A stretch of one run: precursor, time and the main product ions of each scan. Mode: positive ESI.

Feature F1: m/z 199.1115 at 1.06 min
peakList <- data.frame(mz_array = c(83.0581, 84.0788, 86.0945, 93.0430, 94.0524, 98.0593, 110.0701, 111.0751, 125.0691, 128.9512, 138.0683, 153.1014, 156.0752, 166.0598, 178.1352, 181.1017),
  intensity_array = c(3.1, 2.1, 10.8, 3.1, 2.2, 2.4, 100.0, 3.7, 4.6, 2.1, 3.4, 9.7, 3.1, 6.9, 4.2, 3.6))

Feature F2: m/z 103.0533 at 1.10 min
peakList <- data.frame(mz_array = c(75.0215, 76.0286, 77.0374, 78.0421, 81.0328, 95.0481, 103.0525),
  intensity_array = c(2.6, 5.0, 100.0, 9.0, 5.0, 31.4, 28.3))

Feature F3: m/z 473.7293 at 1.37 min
peakList <- data.frame(mz_array = c(84.0822, 86.0574, 86.0953, 129.1011, 136.0623, 143.1171, 171.0742, 177.0893, 186.1225, 201.1252, 227.1116, 244.0907, 244.1256, 245.0808, 247.1332, 249.0843, 262.1041, 388.6759),
  intensity_array = c(13.7, 28.0, 57.6, 51.3, 15.8, 100.0, 17.4, 17.8, 17.2, 20.5, 14.7, 26.2, 24.6, 20.3, 21.1, 18.4, 15.2, 55.5))

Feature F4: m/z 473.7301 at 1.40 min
peakList <- data.frame(mz_array = c(86.0586, 86.0946, 110.0715, 129.1022, 143.1157, 144.1213, 171.0771, 183.1110, 201.1236, 203.1010, 212.0980, 226.1225, 227.1042, 231.0949, 242.1012, 247.1329, 280.1652, 388.6742),
  intensity_array = c(21.2, 42.9, 20.8, 64.6, 100.0, 19.3, 24.2, 24.4, 23.1, 18.9, 21.4, 22.5, 30.8, 41.4, 21.7, 42.5, 25.5, 18.5))

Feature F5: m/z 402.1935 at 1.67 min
peakList <- data.frame(mz_array = c(84.0432, 84.0797, 86.0940, 102.0538, 115.9572, 129.1001, 130.0481, 148.0606, 157.0975, 169.1335, 185.0906, 215.1402, 222.1340, 223.1446, 235.0918, 240.1323, 245.0757, 373.1700),
  intensity_array = c(18.9, 100.0, 31.0, 29.1, 17.6, 26.6, 39.2, 60.3, 25.7, 31.2, 19.2, 24.6, 23.1, 20.5, 40.8, 32.3, 26.9, 26.6))

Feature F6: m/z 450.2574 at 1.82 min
peakList <- data.frame(mz_array = c(112.0744, 130.0637, 140.0841, 159.0905, 170.0593, 173.1385, 181.1358, 209.0955, 215.1366, 217.1266, 227.1379, 271.1747, 288.2017, 295.1743, 330.2133, 331.2149, 337.1696, 450.2535),
  intensity_array = c(11.3, 12.0, 5.9, 28.2, 15.4, 5.8, 11.9, 5.6, 7.7, 15.7, 28.4, 7.5, 10.8, 15.8, 100.0, 18.8, 6.6, 21.5))

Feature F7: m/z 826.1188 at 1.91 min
peakList <- data.frame(mz_array = c(146.0582, 188.0704, 189.0739, 205.0970, 540.0098, 622.0290, 623.0330, 644.0223),
  intensity_array = c(2.3, 37.0, 5.7, 13.5, 2.4, 100.0, 15.8, 2.4))

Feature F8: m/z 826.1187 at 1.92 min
peakList <- data.frame(mz_array = c(146.0595, 188.0702, 189.0750, 205.0971, 540.0113, 622.0303, 623.0339, 624.0348),
  intensity_array = c(3.3, 31.4, 4.9, 11.7, 2.5, 100.0, 14.3, 2.2))

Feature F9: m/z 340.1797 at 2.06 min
peakList <- data.frame(mz_array = c(86.0582, 110.0693, 120.0788, 130.0475, 141.0641, 155.0814, 166.0841, 167.0878, 171.0737, 221.1028, 227.1068, 231.1575, 234.0862, 244.1273, 244.1656, 266.1302, 305.1365, 323.1423),
  intensity_array = c(32.7, 100.0, 75.2, 22.0, 20.0, 46.1, 20.3, 26.3, 21.8, 24.3, 25.1, 19.8, 21.5, 23.5, 31.6, 82.3, 33.4, 36.7))

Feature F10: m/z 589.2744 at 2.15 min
peakList <- data.frame(mz_array = c(174.0838, 187.1066, 188.1110, 202.0824, 244.1261, 257.1292, 259.1016, 268.0916, 285.1184, 286.1067, 287.1071, 303.1309, 339.1649, 356.1924, 357.1761, 384.1829, 402.2008, 475.9865),
  intensity_array = c(6.5, 85.6, 9.2, 43.1, 7.5, 10.2, 13.7, 12.2, 100.0, 19.2, 7.9, 34.2, 7.2, 7.2, 8.1, 23.3, 6.8, 6.0))

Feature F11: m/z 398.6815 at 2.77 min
peakList <- data.frame(mz_array = c(84.0429, 169.0940, 262.1247, 276.1127, 284.1366, 285.1256, 294.1284, 312.2920, 325.6579, 326.1452, 327.1438, 328.1458, 341.1494, 342.1622, 349.1480, 349.6526, 390.1788, 398.6805),
  intensity_array = c(13.7, 8.6, 26.2, 7.3, 11.0, 27.6, 8.9, 7.1, 13.5, 100.0, 9.9, 9.1, 7.9, 9.7, 60.0, 10.0, 7.3, 46.1))

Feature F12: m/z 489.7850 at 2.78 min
peakList <- data.frame(mz_array = c(86.0947, 120.0800, 173.1275, 201.1221, 226.1172, 229.1544, 230.1559, 243.1103, 245.1273, 326.2055, 327.2110, 340.1605, 341.1619, 357.1916, 425.2490, 437.2168, 453.2425, 454.2518),
  intensity_array = c(17.3, 11.2, 40.4, 6.9, 35.3, 100.0, 10.8, 6.3, 20.3, 71.9, 17.6, 50.4, 11.3, 6.0, 16.4, 9.6, 26.9, 13.0))

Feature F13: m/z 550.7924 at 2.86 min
peakList <- data.frame(mz_array = c(86.0958, 116.0693, 133.0596, 136.0747, 155.0800, 183.1488, 213.0869, 217.1333, 230.1133, 231.1160, 235.1438, 245.1296, 252.1332, 263.1391, 337.2243, 338.2261, 365.2172, 399.2017),
  intensity_array = c(5.0, 8.4, 9.8, 30.0, 10.6, 17.7, 13.7, 14.3, 100.0, 10.5, 26.4, 10.0, 14.3, 10.1, 38.5, 8.2, 24.3, 8.9))

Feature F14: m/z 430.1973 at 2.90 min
peakList <- data.frame(mz_array = c(84.0434, 86.0926, 213.0899, 261.1259, 287.1576, 296.1644, 310.1612, 316.1400, 330.1378, 331.1519, 358.1587, 365.6819, 371.6581, 380.6635, 381.1643, 381.6649, 407.1961, 430.1958),
  intensity_array = c(10.6, 5.8, 5.1, 5.5, 5.1, 6.8, 40.2, 11.4, 17.9, 5.4, 4.8, 7.2, 6.9, 100.0, 33.5, 7.3, 5.1, 61.3))

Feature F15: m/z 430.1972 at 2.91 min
peakList <- data.frame(mz_array = c(86.0959, 98.0585, 188.0688, 241.0795, 261.1240, 280.1564, 287.1592, 310.1582, 310.6617, 311.1628, 316.1439, 371.6622, 380.6635, 381.1661, 407.1928, 407.7021, 423.1888, 430.1956),
  intensity_array = c(7.7, 9.1, 5.9, 8.2, 5.8, 6.1, 9.8, 30.7, 11.2, 6.3, 11.5, 7.4, 100.0, 33.0, 6.6, 11.1, 11.6, 53.3))

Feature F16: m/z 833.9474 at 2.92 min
peakList <- data.frame(mz_array = c(215.1389, 216.1427, 226.1158, 230.1129, 299.1637, 316.1858, 340.1635, 409.2433, 453.2444, 546.3011, 621.3482, 635.3607, 638.3527, 653.3649, 695.3779, 762.3834, 779.3937, 815.4165),
  intensity_array = c(100.0, 12.7, 6.4, 6.7, 6.9, 10.0, 9.4, 6.1, 18.7, 8.2, 6.8, 7.0, 37.8, 12.5, 12.9, 6.7, 8.7, 8.8))

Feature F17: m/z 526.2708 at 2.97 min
peakList <- data.frame(mz_array = c(155.0800, 216.1262, 217.1306, 229.1543, 230.1558, 234.1300, 245.1276, 286.1778, 313.1553, 341.1463, 343.1636, 361.1810, 371.1604, 376.6823, 389.1707, 399.2042, 407.1820, 425.2127),
  intensity_array = c(24.0, 9.8, 11.2, 100.0, 9.0, 14.3, 20.7, 9.0, 10.3, 16.1, 11.0, 12.8, 26.1, 12.8, 12.8, 17.7, 13.5, 16.5))

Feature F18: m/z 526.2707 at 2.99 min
peakList <- data.frame(mz_array = c(120.0797, 216.1241, 217.1324, 229.1543, 245.1269, 286.1747, 313.1543, 341.1482, 343.1660, 353.1544, 361.1783, 371.1595, 371.2051, 383.2290, 389.1697, 399.2051, 400.2082, 407.1782),
  intensity_array = c(16.7, 12.4, 19.0, 100.0, 33.1, 9.6, 12.5, 30.5, 25.2, 9.9, 16.6, 19.8, 8.7, 22.5, 9.0, 23.6, 8.4, 8.3))

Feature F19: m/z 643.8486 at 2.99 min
peakList <- data.frame(mz_array = c(84.0428, 86.0962, 173.1287, 199.1083, 213.1229, 227.1020, 229.1168, 247.1270, 289.1535, 307.1656, 342.1853, 344.1817, 345.1856, 455.2681, 456.2728, 555.3233, 583.3264, 584.3255),
  intensity_array = c(8.7, 14.3, 12.6, 11.3, 9.6, 51.5, 11.8, 8.2, 8.8, 11.1, 16.4, 100.0, 28.9, 20.2, 10.0, 11.0, 52.9, 17.0))

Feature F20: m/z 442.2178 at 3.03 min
peakList <- data.frame(mz_array = c(86.0946, 116.0696, 120.0801, 136.0799, 152.1099, 155.0814, 162.0927, 180.1039, 198.1143, 216.1202, 249.1570, 279.1718, 290.8143, 321.1826, 365.8416, 368.6708, 410.6997, 433.6978),
  intensity_array = c(29.0, 22.8, 35.9, 15.2, 13.4, 17.2, 100.0, 25.4, 18.5, 17.8, 21.3, 21.0, 19.1, 21.8, 13.9, 16.8, 20.7, 19.4))

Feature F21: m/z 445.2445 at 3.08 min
peakList <- data.frame(mz_array = c(86.0949, 127.0896, 136.0752, 155.0812, 217.1344, 229.1541, 230.1595, 235.1443, 236.1488, 245.1288, 263.1396, 286.1775, 302.1519, 371.2053, 383.2256, 384.2318, 399.2019, 400.2050),
  intensity_array = c(6.1, 7.2, 100.0, 21.1, 31.4, 65.0, 9.9, 41.2, 6.1, 34.3, 9.9, 16.9, 7.3, 5.9, 24.1, 7.3, 18.2, 6.6))

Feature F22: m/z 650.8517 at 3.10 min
peakList <- data.frame(mz_array = c(133.0605, 136.0763, 173.1283, 201.1215, 213.0861, 230.1131, 231.1165, 245.1270, 252.1310, 300.1922, 337.2235, 338.2251, 365.2157, 366.2233, 463.2584, 594.3240, 595.3277, 609.3356),
  intensity_array = c(7.1, 7.0, 10.9, 24.0, 6.3, 100.0, 17.5, 5.4, 4.7, 17.7, 25.6, 7.6, 24.0, 5.7, 6.4, 12.8, 4.5, 10.1))

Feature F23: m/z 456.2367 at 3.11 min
peakList <- data.frame(mz_array = c(86.0952, 120.0784, 136.0748, 137.0788, 169.0939, 217.1265, 218.1356, 229.1568, 235.1427, 236.1459, 264.1471, 286.1799, 325.1694, 325.6687, 383.2290, 405.2099, 421.1782, 447.7351),
  intensity_array = c(6.6, 5.7, 100.0, 6.0, 6.4, 5.6, 5.6, 5.9, 28.5, 8.5, 7.2, 7.0, 8.9, 13.3, 10.6, 7.4, 6.2, 5.4))

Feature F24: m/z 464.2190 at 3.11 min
peakList <- data.frame(mz_array = c(86.0938, 120.0797, 136.0760, 228.1011, 235.1459, 269.1614, 304.1145, 345.1483, 350.1395, 358.1399, 399.1735, 407.1352, 407.6741, 408.1761, 408.6807, 409.1818, 441.2231, 464.2172),
  intensity_array = c(5.3, 9.0, 14.7, 6.1, 8.8, 4.5, 4.9, 6.0, 6.3, 10.1, 5.3, 4.7, 100.0, 47.1, 22.7, 6.2, 10.6, 32.7))

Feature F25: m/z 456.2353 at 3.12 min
peakList <- data.frame(mz_array = c(136.0746, 137.0774, 195.0765, 219.0484, 229.1584, 230.1423, 235.1414, 236.1431, 245.1247, 280.1771, 286.1823, 292.1381, 325.1667, 353.6753, 383.2281, 405.2134, 405.6696, 429.1637),
  intensity_array = c(100.0, 14.2, 5.2, 5.5, 9.4, 5.8, 33.5, 8.4, 7.3, 5.7, 7.0, 8.1, 12.3, 6.0, 12.0, 6.1, 7.1, 6.1))

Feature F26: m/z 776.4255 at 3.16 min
peakList <- data.frame(mz_array = c(84.0431, 86.0954, 230.1133, 245.1131, 246.1140, 296.1977, 331.1579, 342.1758, 356.1479, 397.2473, 455.2664, 583.3265, 584.3244, 626.3506, 707.4141, 708.3989, 725.4202, 726.4271),
  intensity_array = c(7.3, 7.6, 9.9, 100.0, 12.1, 10.9, 8.8, 5.8, 8.2, 8.0, 10.7, 31.6, 10.5, 12.4, 14.4, 6.2, 25.3, 7.8))

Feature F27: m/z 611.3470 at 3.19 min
peakList <- data.frame(mz_array = c(86.0947, 101.0703, 110.0694, 197.1273, 229.1565, 245.1131, 246.1168, 296.1945, 308.1903, 342.1779, 356.1613, 395.2641, 455.2691, 492.3159, 512.2954, 583.3203, 584.3227, 585.3163),
  intensity_array = c(6.8, 4.8, 6.3, 10.9, 11.7, 100.0, 7.7, 7.3, 5.0, 7.8, 5.1, 5.2, 8.5, 8.7, 5.4, 17.3, 5.6, 5.1))

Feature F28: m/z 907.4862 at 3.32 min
peakList <- data.frame(mz_array = c(86.0937, 182.0705, 199.1072, 227.0980, 229.1121, 344.1827, 345.1859, 355.1631, 449.2129, 472.2409, 583.3135, 584.3255, 644.0013, 834.4497, 856.3301, 869.4668, 879.8125, 904.1710),
  intensity_array = c(13.3, 14.1, 20.2, 22.6, 18.7, 100.0, 27.2, 12.6, 12.6, 15.0, 15.6, 38.3, 14.1, 13.0, 16.5, 17.4, 14.6, 15.4))

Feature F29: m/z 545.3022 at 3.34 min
peakList <- data.frame(mz_array = c(86.0968, 136.0740, 173.1283, 174.9707, 201.1228, 229.1548, 230.1589, 235.1475, 245.1304, 261.1197, 286.1760, 300.1894, 330.1384, 337.2227, 383.2306, 384.2332, 453.2017, 485.7250),
  intensity_array = c(14.7, 24.2, 61.9, 14.7, 71.8, 100.0, 22.3, 21.3, 29.0, 19.0, 21.1, 40.2, 15.1, 13.7, 47.8, 22.7, 17.5, 32.8))

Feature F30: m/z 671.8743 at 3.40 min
peakList <- data.frame(mz_array = c(86.0951, 94.0680, 169.1306, 197.1246, 198.1340, 296.1982, 297.2072, 311.0911, 341.1831, 344.1785, 367.2680, 368.7133, 395.2654, 396.2743, 417.2516, 474.7421, 623.2985, 671.8781),
  intensity_array = c(14.7, 9.0, 38.1, 40.2, 11.4, 100.0, 18.2, 9.7, 26.8, 12.7, 29.2, 11.3, 18.5, 8.3, 8.7, 15.2, 8.4, 25.2))

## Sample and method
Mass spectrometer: maXis
Study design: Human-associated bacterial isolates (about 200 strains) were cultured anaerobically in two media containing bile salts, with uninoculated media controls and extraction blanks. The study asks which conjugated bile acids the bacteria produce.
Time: 72 h anaerobic incubation
Run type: medium control
Extract: methanol
Method: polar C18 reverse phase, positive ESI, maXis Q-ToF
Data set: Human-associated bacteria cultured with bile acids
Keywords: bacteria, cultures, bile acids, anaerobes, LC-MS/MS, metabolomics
